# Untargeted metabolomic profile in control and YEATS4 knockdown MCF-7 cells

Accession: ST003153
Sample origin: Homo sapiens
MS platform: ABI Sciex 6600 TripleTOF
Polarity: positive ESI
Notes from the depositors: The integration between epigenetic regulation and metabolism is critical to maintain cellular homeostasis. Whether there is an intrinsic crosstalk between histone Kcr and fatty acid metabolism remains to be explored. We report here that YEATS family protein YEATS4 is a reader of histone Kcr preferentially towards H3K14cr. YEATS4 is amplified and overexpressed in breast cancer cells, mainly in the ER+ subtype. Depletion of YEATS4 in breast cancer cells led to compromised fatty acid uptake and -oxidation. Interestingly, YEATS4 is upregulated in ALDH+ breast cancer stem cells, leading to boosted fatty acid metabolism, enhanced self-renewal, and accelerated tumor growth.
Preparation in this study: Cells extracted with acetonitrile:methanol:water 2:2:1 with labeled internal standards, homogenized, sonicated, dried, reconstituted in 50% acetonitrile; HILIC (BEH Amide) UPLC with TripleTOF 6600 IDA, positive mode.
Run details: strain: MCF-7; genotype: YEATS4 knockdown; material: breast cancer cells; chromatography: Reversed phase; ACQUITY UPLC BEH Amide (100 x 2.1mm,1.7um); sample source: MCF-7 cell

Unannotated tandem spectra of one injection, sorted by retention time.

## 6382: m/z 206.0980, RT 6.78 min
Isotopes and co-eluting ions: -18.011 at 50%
BEGIN PEAKS
146.0738:35
145.0785:9
144.0680:11
140.0630:70
139.0618:13
138.0593:61
128.0636:24
126.0581:25
111.0378:25
109.0300:22
99.0389:9
98.0623:32
97.0310:12
96.0479:100
86.0505:10
84.0468:18
81.0362:9
80.0511:9
69.0363:16
53.0384:10
43.0193:9
41.0387:7
END PEAKS

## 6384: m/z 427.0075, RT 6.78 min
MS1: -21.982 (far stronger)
BEGIN PEAKS
427.0096:16
386.0268:32
384.0027:11
347.0405:73
329.0273:27
311.0156:11
296.9713:11
271.9981:27
249.0544:36
232.9596:11
216.9985:11
214.9951:11
200.9359:89
184.0695:11
137.0703:84
136.0652:100
130.9182:11
120.9774:5
119.0115:11
113.0296:5
97.0324:46
67.9836:5
END PEAKS

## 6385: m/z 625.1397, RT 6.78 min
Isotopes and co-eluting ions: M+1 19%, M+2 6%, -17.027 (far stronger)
BEGIN PEAKS
405.0258:8
204.0958:100
186.0827:19
168.0717:8
138.0593:8
97.0310:5
END PEAKS

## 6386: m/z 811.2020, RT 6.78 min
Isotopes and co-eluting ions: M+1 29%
BEGIN PEAKS
407.1810:5
405.0286:11
204.0938:100
186.0827:13
168.0717:8
138.0577:6
97.0297:3
END PEAKS

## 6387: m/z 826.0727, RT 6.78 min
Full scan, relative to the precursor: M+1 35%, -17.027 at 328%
BEGIN PEAKS
809.0493:100
711.0528:3
501.0388:3
484.9969:20
422.0523:2
405.0286:69
307.0405:5
292.9983:3
274.9846:3
204.0918:5
97.0297:12
END PEAKS

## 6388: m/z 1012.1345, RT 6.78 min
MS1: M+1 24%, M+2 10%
BEGIN PEAKS
1012.1404:2
809.0493:90
608.1140:27
484.9969:3
405.0286:6
204.0938:100
186.0808:4
138.0577:2
END PEAKS

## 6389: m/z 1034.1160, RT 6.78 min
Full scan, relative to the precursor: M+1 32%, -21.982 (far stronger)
BEGIN PEAKS
1034.1085:5
1012.1718:2
873.3912:2
831.0304:100
810.0569:2
809.0493:62
630.0941:44
608.1208:35
558.4418:2
506.9608:2
484.9938:2
450.4510:2
427.0067:29
405.0286:6
204.0938:61
186.0808:3
168.0626:2
144.0680:2
138.0544:2
END PEAKS

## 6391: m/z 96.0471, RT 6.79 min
BEGIN PEAKS
96.0479:100
78.0383:25
70.0313:11
69.0387:12
68.0508:37
67.0506:25
65.0371:11
64.0582:11
62.9940:11
59.9803:11
58.0211:11
57.0033:11
55.9524:11
55.0207:11
54.9165:11
53.9656:11
52.9668:11
50.0173:11
48.0025:11
44.0159:11
42.0368:12
41.0396:50
END PEAKS

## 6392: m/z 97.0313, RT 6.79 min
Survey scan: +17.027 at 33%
BEGIN PEAKS
91.1227:33
70.9185:29
69.0468:67
65.9755:29
63.0610:29
59.9542:29
58.0307:29
57.9130:29
57.0595:29
54.9915:29
53.9945:29
53.0057:33
52.0270:29
50.9520:33
50.0154:29
47.9704:33
45.9890:29
45.0164:29
43.9880:29
42.0359:33
41.0396:100
40.0259:29
END PEAKS

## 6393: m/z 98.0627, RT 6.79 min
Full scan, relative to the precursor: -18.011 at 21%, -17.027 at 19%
BEGIN PEAKS
81.0463:35
80.0499:12
72.0926:12
70.0630:12
69.0352:10
64.9510:10
60.9474:10
59.0004:10
58.0521:10
56.9651:24
55.9555:10
55.0426:12
54.0359:100
53.0394:35
52.0300:10
51.0262:12
50.0482:10
49.9329:10
44.0122:12
43.0184:12
42.0350:59
40.0188:24
END PEAKS

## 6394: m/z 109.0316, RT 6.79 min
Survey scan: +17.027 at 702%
BEGIN PEAKS
84.9084:50
81.0413:50
73.8851:50
68.0497:50
66.0417:100
63.0476:43
62.0207:43
59.9476:43
57.8905:43
56.9714:43
55.9166:43
55.0228:43
54.0348:43
53.9202:43
53.0405:100
49.9071:43
47.9480:43
46.9172:43
45.9786:43
44.9702:43
41.9394:43
41.0414:43
END PEAKS

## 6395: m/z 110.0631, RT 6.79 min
BEGIN PEAKS
93.0485:80
83.0641:60
82.0540:60
81.0463:40
69.0457:20
67.0437:100
66.0406:20
57.9815:17
57.0415:17
56.0512:60
55.8956:17
55.0071:20
53.0435:17
52.0077:17
49.0579:20
48.9162:17
47.9032:17
46.9085:20
45.9909:17
42.0341:20
40.9317:17
40.0250:17
END PEAKS

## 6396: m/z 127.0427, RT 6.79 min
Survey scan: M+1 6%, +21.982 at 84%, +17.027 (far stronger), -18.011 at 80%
BEGIN PEAKS
112.1379:67
109.0271:67
103.9902:33
97.0532:33
95.0040:33
94.0802:33
85.0509:33
84.0854:67
83.0653:33
81.0463:67
75.8783:33
72.9567:33
68.0358:33
63.0242:33
55.9145:29
55.0197:33
53.0384:100
51.9955:29
51.0252:33
43.0202:33
41.0441:29
40.0277:29
END PEAKS

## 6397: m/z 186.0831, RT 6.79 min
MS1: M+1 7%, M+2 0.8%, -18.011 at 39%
BEGIN PEAKS
144.0697:32
138.0593:71
126.0581:36
114.0584:6
109.0330:20
108.0476:8
99.0473:6
98.0610:35
97.0310:26
96.0465:100
84.0455:24
83.0154:10
81.0337:21
80.0524:18
70.0666:15
69.0352:30
68.0497:10
60.0434:8
56.0512:10
53.0405:11
43.0193:16
41.0387:5
END PEAKS

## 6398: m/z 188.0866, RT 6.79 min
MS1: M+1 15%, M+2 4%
BEGIN PEAKS
144.0714:23
140.0663:23
138.0544:72
126.0628:23
124.0418:15
114.0584:15
109.0344:15
99.0334:15
98.0651:54
97.0352:15
96.0451:100
84.0468:23
83.0372:31
80.0499:23
70.0689:23
69.0352:23
68.0508:15
56.0533:15
55.0186:15
53.0446:8
44.0225:8
42.0350:15
END PEAKS

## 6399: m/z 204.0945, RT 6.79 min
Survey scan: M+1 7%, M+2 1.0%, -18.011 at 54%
BEGIN PEAKS
144.0714:27
138.0593:100
126.0596:30
114.0584:3
109.0315:13
108.0476:5
99.0459:5
98.0637:26
97.0310:14
96.0479:82
84.0468:26
83.0141:3
81.0362:14
80.0511:8
72.0461:4
70.0666:8
69.0352:14
68.0508:5
60.0456:5
56.0512:5
53.0394:5
43.0193:10
END PEAKS

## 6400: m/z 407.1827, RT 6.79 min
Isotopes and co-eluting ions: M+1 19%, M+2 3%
BEGIN PEAKS
204.0958:28
186.0827:34
168.0717:24
144.0697:34
138.0593:100
127.0430:2
126.0581:66
109.0330:4
98.0623:10
97.0297:4
96.0465:16
84.0455:14
81.0337:3
69.0340:3
60.0456:4
END PEAKS

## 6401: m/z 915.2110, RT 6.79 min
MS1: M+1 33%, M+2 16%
BEGIN PEAKS
712.1250:10
692.6422:3
511.2035:4
308.1003:100
204.0918:16
186.0808:9
179.0533:5
168.0753:5
144.0697:7
138.0577:26
126.0612:10
98.0651:3
84.0455:7
60.0434:3
END PEAKS

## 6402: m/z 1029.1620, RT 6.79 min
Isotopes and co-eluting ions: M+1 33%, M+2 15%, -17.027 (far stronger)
BEGIN PEAKS
1012.1270:16
809.0493:100
608.1140:36
405.0144:3
308.1053:5
204.0918:52
186.0808:3
168.0699:2
138.0560:2
END PEAKS

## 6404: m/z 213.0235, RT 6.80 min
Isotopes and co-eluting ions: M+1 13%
BEGIN PEAKS
167.0638:6
154.0752:6
147.0265:5
143.9313:5
143.0794:5
142.8542:5
141.0643:5
139.9930:5
138.8530:6
136.9419:5
135.9865:5
133.8838:5
132.0122:5
116.0724:23
97.0338:12
95.0683:6
88.0777:6
78.9035:6
70.0665:100
69.0328:17
49.9418:6
41.0387:6
END PEAKS

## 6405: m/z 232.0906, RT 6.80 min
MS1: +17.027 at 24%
BEGIN PEAKS
214.0830:20
204.0957:39
187.0712:10
173.0713:10
169.0752:10
162.0879:20
155.9861:10
148.0695:10
145.0479:10
136.0668:100
128.0269:10
126.0564:10
119.0406:10
99.0655:10
98.0359:10
97.0338:39
86.0270:10
85.0301:10
70.0677:20
57.0351:10
56.8908:10
56.0502:10
END PEAKS

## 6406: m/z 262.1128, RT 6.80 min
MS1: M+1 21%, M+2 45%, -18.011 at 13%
BEGIN PEAKS
184.9705:46
182.0520:13
166.9639:13
147.0827:13
142.0357:13
133.0606:13
130.0512:37
129.0706:13
101.0744:13
94.9574:6
88.0434:13
87.0467:13
86.0961:19
84.0467:100
83.0320:6
82.0489:6
76.0424:19
74.0265:13
71.0499:6
70.0324:13
60.0434:6
41.0333:6
END PEAKS

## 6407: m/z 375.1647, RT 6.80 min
BEGIN PEAKS
357.1479:67
215.1268:33
202.9549:33
201.1251:33
175.1203:33
173.0990:67
155.0852:67
147.1151:33
145.0632:67
139.0568:33
136.0651:33
134.0465:33
130.0512:33
127.0952:33
125.9917:33
114.0299:33
110.0360:33
100.0035:33
87.9669:33
87.0414:33
71.0688:33
70.0677:100
END PEAKS

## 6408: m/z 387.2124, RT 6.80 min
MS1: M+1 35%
BEGIN PEAKS
384.3882:40
289.0232:20
272.1880:100
271.0161:20
255.1458:20
245.0604:20
213.0951:20
184.0808:100
177.9454:20
176.9943:20
175.1259:60
150.0530:20
136.0258:40
130.1121:20
113.0430:20
110.0434:20
95.0505:20
81.9407:20
72.0842:40
71.0013:20
70.0653:40
42.0441:20
END PEAKS

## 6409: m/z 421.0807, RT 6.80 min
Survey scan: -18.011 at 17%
BEGIN PEAKS
329.8586:20
329.0602:20
274.9891:20
272.1857:40
262.2069:20
261.0680:20
254.1770:20
249.2428:20
243.0603:20
239.1020:20
227.0747:20
221.7672:20
201.7933:20
193.0326:20
184.0789:20
153.0651:40
148.0421:20
137.0637:40
136.0651:20
130.9117:20
113.0101:20
97.0296:100
END PEAKS

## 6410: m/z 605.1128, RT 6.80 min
BEGIN PEAKS
584.8979:25
539.2833:25
532.9186:25
522.8091:25
494.9261:25
474.0318:25
469.4410:25
467.7374:25
419.9211:25
297.2061:25
280.0225:25
269.8235:25
258.1086:25
235.1353:25
204.0917:100
193.2455:25
186.0788:50
171.1078:25
138.0592:25
82.9206:25
68.8904:25
58.0457:25
END PEAKS

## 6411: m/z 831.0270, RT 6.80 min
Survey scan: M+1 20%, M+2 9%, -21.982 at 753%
BEGIN PEAKS
506.9858:4
427.0036:100
END PEAKS

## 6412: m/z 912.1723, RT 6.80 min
BEGIN PEAKS
834.1970:30
830.9975:75
561.4645:30
529.1198:15
514.0988:15
500.4913:15
497.3961:15
444.3776:15
434.4967:15
427.0181:100
391.4548:15
375.0499:15
349.1142:15
335.9795:15
310.0050:15
304.1659:15
228.7955:15
204.0937:15
180.1626:15
112.0560:15
90.0632:15
49.9239:15
END PEAKS

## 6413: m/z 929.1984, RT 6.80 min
BEGIN PEAKS
810.0724:21
809.0488:42
734.8805:21
677.5053:21
608.1101:21
453.6898:11
449.0142:11
428.1107:11
394.3184:11
374.0870:11
338.8837:11
335.3872:11
328.9455:11
325.9574:11
322.0894:21
295.2010:11
249.9333:11
226.1122:11
211.0179:11
205.0988:11
204.0977:100
186.0826:21
END PEAKS

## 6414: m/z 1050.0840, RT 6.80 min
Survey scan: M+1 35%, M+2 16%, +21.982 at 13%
BEGIN PEAKS
847.0035:100
825.8442:2
779.1733:2
646.0756:12
442.9863:6
316.1770:2
204.0937:2
END PEAKS

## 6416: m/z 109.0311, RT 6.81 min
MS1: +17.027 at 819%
BEGIN PEAKS
91.0931:43
89.0856:43
83.0896:43
82.0310:43
80.0021:43
70.9480:43
69.0036:43
67.0402:43
66.0314:50
63.9468:43
62.0196:43
60.0815:43
57.9536:43
57.0372:43
56.9311:43
53.0415:100
48.9251:43
45.9823:43
43.9982:43
43.0599:43
42.0514:43
41.9248:43
END PEAKS

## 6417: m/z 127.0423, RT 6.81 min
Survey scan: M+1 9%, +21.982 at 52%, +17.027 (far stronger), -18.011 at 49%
BEGIN PEAKS
110.0714:33
109.0300:33
91.9334:33
82.0692:33
81.0336:100
76.9841:33
69.9090:29
68.0531:29
60.0282:29
58.9162:29
55.9828:29
55.0196:29
54.0214:33
53.0384:67
51.0252:29
48.9005:29
48.0648:29
45.9804:29
45.0268:29
43.0165:33
42.0332:29
41.0378:67
END PEAKS

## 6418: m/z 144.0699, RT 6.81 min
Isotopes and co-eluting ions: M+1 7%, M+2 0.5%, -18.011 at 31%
BEGIN PEAKS
144.0696:28
99.0445:47
98.0665:28
97.0351:19
96.0492:19
85.0780:19
83.0141:28
81.0336:47
80.0524:19
72.0496:28
70.0689:28
69.0340:99
68.0496:19
57.0351:9
56.0491:9
55.0186:47
53.8944:19
53.0394:100
45.0334:37
44.0140:28
43.0193:37
41.0405:47
END PEAKS

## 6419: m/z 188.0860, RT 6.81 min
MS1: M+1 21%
BEGIN PEAKS
135.0784:100
128.0635:100
118.0643:100
100.0780:100
98.0706:50
97.0518:50
96.0451:50
88.0790:50
86.0491:50
84.0493:100
83.0166:50
82.0692:100
79.0571:50
72.0436:100
71.0392:50
70.0653:100
69.0340:50
68.0496:50
58.0553:50
55.0207:100
43.0202:100
42.0368:50
END PEAKS

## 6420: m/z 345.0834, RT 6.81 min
BEGIN PEAKS
247.1019:13
230.0791:8
219.1027:8
190.0838:3
181.9875:3
176.0589:3
173.0990:83
156.0686:17
148.0661:4
136.0651:34
128.0762:4
127.0873:46
112.0471:7
110.0625:7
98.9857:100
95.0861:3
84.0442:4
70.0653:3
68.0520:3
57.0340:3
56.0512:3
44.0504:8
END PEAKS

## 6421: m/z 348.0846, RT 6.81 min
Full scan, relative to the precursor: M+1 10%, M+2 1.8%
BEGIN PEAKS
136.0668:100
97.0310:4
END PEAKS

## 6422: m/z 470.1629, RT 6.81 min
BEGIN PEAKS
386.1177:3
208.0701:3
136.0668:100
97.0310:2
END PEAKS

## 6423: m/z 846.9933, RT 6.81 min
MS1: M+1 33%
BEGIN PEAKS
817.1276:20
779.7579:20
779.4362:20
779.0948:20
734.9719:20
716.9707:30
620.9060:30
442.9804:100
434.1423:20
386.1122:30
277.7296:10
274.1926:10
269.0646:10
261.1044:10
241.7300:10
238.0731:10
234.1751:10
226.0826:10
219.2192:10
204.0877:10
203.1531:20
86.0974:20
END PEAKS

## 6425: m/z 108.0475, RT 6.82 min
BEGIN PEAKS
93.0497:25
81.0462:100
80.0498:75
78.0382:25
69.0316:21
67.9789:25
65.0087:21
61.8946:21
61.0000:21
60.0227:21
58.9744:21
57.9857:21
56.8918:21
54.0368:21
53.9212:21
53.0404:50
51.9256:21
51.0242:21
50.9108:21
48.0005:21
43.9944:21
42.9354:21
END PEAKS

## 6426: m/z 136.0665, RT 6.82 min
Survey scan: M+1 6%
BEGIN PEAKS
136.0667:40
119.0390:100
109.0534:4
94.0434:11
92.0290:18
82.0412:3
67.0298:7
65.0144:5
END PEAKS

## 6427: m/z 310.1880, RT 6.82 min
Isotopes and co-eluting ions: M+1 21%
BEGIN PEAKS
213.1299:64
167.1218:3
164.0241:6
146.0142:2
144.0307:7
130.0560:6
126.0611:8
118.0170:5
116.0754:11
98.0636:9
97.0310:5
84.0480:10
78.0171:20
76.0240:7
70.0665:100
60.9912:4
END PEAKS

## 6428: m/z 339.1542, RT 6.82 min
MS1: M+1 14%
BEGIN PEAKS
304.1634:17
287.1411:17
213.1361:52
208.1004:17
186.0826:17
181.0748:17
175.1258:17
155.0886:17
144.0678:34
138.0592:43
136.0618:100
126.0595:34
116.0784:17
110.0360:17
98.0636:17
86.0973:17
84.0532:26
76.0289:9
74.0071:9
70.9018:9
70.0700:26
60.0477:26
END PEAKS

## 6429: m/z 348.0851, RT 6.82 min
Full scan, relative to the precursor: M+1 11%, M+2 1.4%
BEGIN PEAKS
136.0667:100
97.0310:5
END PEAKS

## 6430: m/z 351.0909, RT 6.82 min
BEGIN PEAKS
136.0667:100
97.0310:2
END PEAKS

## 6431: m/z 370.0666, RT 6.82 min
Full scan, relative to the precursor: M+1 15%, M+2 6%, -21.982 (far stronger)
BEGIN PEAKS
370.0667:6
280.0788:6
272.0929:6
250.1043:19
235.0016:9
202.0768:6
194.9350:3
187.0750:3
176.9718:3
175.9842:3
165.0571:3
158.0499:100
137.0702:9
136.0667:34
130.0463:3
129.0690:6
123.0560:6
120.9696:54
120.0640:3
119.0130:69
97.0282:6
73.0107:3
END PEAKS

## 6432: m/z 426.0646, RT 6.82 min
BEGIN PEAKS
136.0667:100
97.0323:12
END PEAKS

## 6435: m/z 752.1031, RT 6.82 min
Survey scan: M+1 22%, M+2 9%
BEGIN PEAKS
630.0864:3
562.0139:3
427.0092:89
348.0829:100
329.0372:3
314.9760:5
296.9662:3
232.0872:3
227.0810:3
226.0804:5
136.0651:18
END PEAKS

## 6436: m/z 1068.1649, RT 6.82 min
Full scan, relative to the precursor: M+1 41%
BEGIN PEAKS
1068.1746:9
664.1393:100
542.0771:6
524.0822:4
348.0855:4
END PEAKS

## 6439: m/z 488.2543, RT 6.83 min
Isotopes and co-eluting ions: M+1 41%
BEGIN PEAKS
488.2609:35
470.2451:4
391.2044:4
386.0265:4
373.1850:7
355.1797:7
337.1705:4
295.1550:4
244.1328:18
227.0725:4
226.1227:16
129.1057:49
98.9871:100
84.0815:6
80.9741:46
62.9628:6
END PEAKS

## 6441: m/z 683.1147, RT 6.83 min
BEGIN PEAKS
664.1393:2
542.0902:24
524.0789:64
444.1079:3
428.0554:100
348.0881:4
232.0915:17
136.0651:25
97.0310:3
END PEAKS

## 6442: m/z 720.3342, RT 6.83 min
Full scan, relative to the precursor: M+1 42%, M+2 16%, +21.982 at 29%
BEGIN PEAKS
720.3235:31
702.3286:41
664.1719:20
486.2321:100
387.1732:100
357.1823:20
334.1811:20
316.1319:20
260.1876:10
254.0940:10
250.1043:10
235.1072:10
232.0979:10
215.1082:10
204.0976:20
196.0748:10
191.8024:10
171.0875:10
120.0670:10
97.0323:10
52.0756:10
44.0523:20
END PEAKS

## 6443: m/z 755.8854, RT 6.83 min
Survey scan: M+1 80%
BEGIN PEAKS
703.3569:40
616.3268:60
615.2945:40
557.2895:40
503.2428:80
485.2193:100
415.2370:60
404.1660:40
387.1649:60
325.1610:40
248.1080:20
247.1438:20
245.0824:20
221.9556:20
204.0916:20
202.0429:20
179.9324:20
152.0531:20
148.0660:40
124.0604:20
77.0778:20
70.0653:40
END PEAKS

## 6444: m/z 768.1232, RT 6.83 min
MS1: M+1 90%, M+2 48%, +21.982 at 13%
BEGIN PEAKS
768.1224:46
646.0754:100
633.0638:7
628.0667:57
558.2521:10
532.0363:44
452.0508:7
437.2605:7
428.0699:10
354.0735:7
344.2679:3
341.0992:7
335.0861:3
330.0704:3
317.7707:3
316.8019:3
261.1451:10
250.1043:3
246.3116:3
222.1482:3
182.8948:3
136.0651:19
END PEAKS

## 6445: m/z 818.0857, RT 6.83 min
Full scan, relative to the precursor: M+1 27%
BEGIN PEAKS
768.4263:17
768.1185:11
646.0754:33
628.0455:28
614.9877:100
552.0698:11
502.9748:6
499.3033:6
487.8759:6
453.9412:6
446.9646:6
442.9891:11
432.8635:6
428.0496:6
353.8435:6
261.1360:11
246.2697:6
158.1913:6
136.0421:6
133.8366:6
123.0482:6
76.9212:6
END PEAKS

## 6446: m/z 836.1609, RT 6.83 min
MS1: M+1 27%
BEGIN PEAKS
664.1466:100
646.0754:3
614.9808:3
542.0804:45
529.0873:3
524.0725:19
428.0583:4
232.0957:3
END PEAKS

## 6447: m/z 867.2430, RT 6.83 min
BEGIN PEAKS
867.2418:15
745.2065:15
745.0607:15
702.3137:15
664.1429:100
542.0837:29
524.0886:29
428.0437:22
395.3934:7
394.1062:7
391.2572:7
389.1973:7
381.3878:7
367.9151:7
348.0960:7
307.1092:7
232.0893:15
168.1772:7
136.0667:7
105.0678:7
59.9606:7
41.9612:7
END PEAKS

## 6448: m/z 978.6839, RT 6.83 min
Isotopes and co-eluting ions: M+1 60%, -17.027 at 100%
BEGIN PEAKS
969.0772:15
968.0800:37
950.0921:15
775.0908:15
665.1575:15
664.1502:100
652.1552:15
564.0848:15
542.0935:37
524.0789:30
400.3299:7
388.1223:7
383.2647:7
372.0510:7
370.7348:7
321.1945:7
232.0936:7
208.2586:7
204.0896:7
195.0175:7
186.0711:7
99.0277:7
END PEAKS

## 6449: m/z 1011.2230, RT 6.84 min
BEGIN PEAKS
664.1466:100
542.0902:7
524.0757:4
END PEAKS

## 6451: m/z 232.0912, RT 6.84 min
BEGIN PEAKS
214.0788:61
204.0996:56
187.0692:12
186.0844:41
176.1091:12
174.0839:12
173.0785:24
162.0824:30
159.0816:12
149.0766:18
148.0711:18
136.0667:100
135.0702:12
119.0497:12
110.9785:18
97.0309:24
70.0700:24
69.0351:18
65.0166:6
60.0532:6
44.9805:6
41.0414:6
END PEAKS

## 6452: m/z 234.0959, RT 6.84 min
BEGIN PEAKS
123.0575:100
111.0466:3
106.0293:3
84.0467:11
83.0383:3
80.0498:11
78.0357:2
56.0512:8
END PEAKS

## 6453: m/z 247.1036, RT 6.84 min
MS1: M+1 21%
BEGIN PEAKS
230.0811:2
202.0808:2
190.0798:3
174.0839:2
149.0784:3
148.0694:6
136.0650:100
123.0590:9
119.0405:5
84.0441:5
END PEAKS

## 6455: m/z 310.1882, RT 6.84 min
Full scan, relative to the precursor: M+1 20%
BEGIN PEAKS
235.0597:2
213.1298:80
195.1175:3
181.0539:2
180.0719:4
167.1236:4
164.0223:13
162.0269:2
161.0731:2
146.0091:3
144.0324:6
130.0543:8
126.0579:17
118.0169:10
116.0738:19
98.0636:21
97.0295:3
84.0454:20
78.0171:28
76.0240:12
70.0665:100
60.9912:5
END PEAKS

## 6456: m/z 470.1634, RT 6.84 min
BEGIN PEAKS
434.1333:34
386.1119:100
291.0766:27
289.0588:20
274.1110:20
269.0736:20
256.0961:34
243.0448:20
238.0773:70
227.1084:38
226.0782:34
220.0689:20
213.1360:46
208.0659:80
179.0531:27
136.0667:34
130.0543:20
116.0723:27
98.0650:20
78.0196:20
76.0228:20
70.0676:44
END PEAKS
